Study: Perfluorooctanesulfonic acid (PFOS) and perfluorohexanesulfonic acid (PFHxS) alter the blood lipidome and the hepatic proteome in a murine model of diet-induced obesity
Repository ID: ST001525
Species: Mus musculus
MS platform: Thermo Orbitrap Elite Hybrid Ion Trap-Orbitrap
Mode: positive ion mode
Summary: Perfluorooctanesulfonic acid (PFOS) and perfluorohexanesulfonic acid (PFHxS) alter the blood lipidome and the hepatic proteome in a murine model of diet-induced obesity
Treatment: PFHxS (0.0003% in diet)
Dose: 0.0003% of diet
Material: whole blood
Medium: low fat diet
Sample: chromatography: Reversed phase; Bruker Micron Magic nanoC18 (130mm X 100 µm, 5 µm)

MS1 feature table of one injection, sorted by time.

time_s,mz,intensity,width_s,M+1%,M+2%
2008,441.297,6.1e3,63,28,-
2008,383.204,3.1e3,24,-,-
2008,357.203,2.4e3,72,-,-
2008,385.091,2.4e3,12,-,-
2008,367.209,1.9e3,115,-,-
2008,393.083,1.7e3,130,-,-
2008,455.087,1.3e3,12,-,-
2008,477.034,1.2e3,46,-,-
2008,351.142,1.2e3,87,-,-
2008,396.068,1.2e3,107,-,-
2008,691.417,1.2e3,83,-,-
2008,658.914,1.1e3,140,-,-
2008,656.405,9.6e2,30,-,-
2008,544.118,9.4e2,89,-,-
2008,352.218,8.8e2,12,-,-
2009,357.049,3.7e3,39,-,-
2009,469.328,2.2e3,63,40,-
2009,367.173,2.2e3,88,-,-
2009,379.172,1.9e3,93,-,-
2009,415.273,1.8e3,54,-,-
2009,733.467,1.2e3,53,-,-
2009,352.239,1.2e3,42,-,-
2009,674.408,1.0e3,56,-,-
2009,547.076,7.4e2,34,-,-
2009,549.038,7.4e2,62,-,-
2011,431.261,4.6e3,20,-,-
2011,576.328,3.5e3,127,-,-
2011,558.317,2.2e3,135,-,-
2011,421.220,1.6e3,47,-,-
2011,677.916,1.3e3,136,-,-
2011,455.313,1.1e3,68,-,-
2011,540.308,1.0e3,24,-,-
2011,381.021,1.0e3,74,-,-
2011,433.089,9.2e2,22,-,-
2011,549.074,8.7e2,24,-,-
2011,741.478,8.2e2,39,-,-
2014,414.061,3.5e3,93,-,-
2014,363.177,2.9e3,85,-,-
2014,375.214,2.4e3,75,-,-
2014,427.148,2.0e3,17,-,-
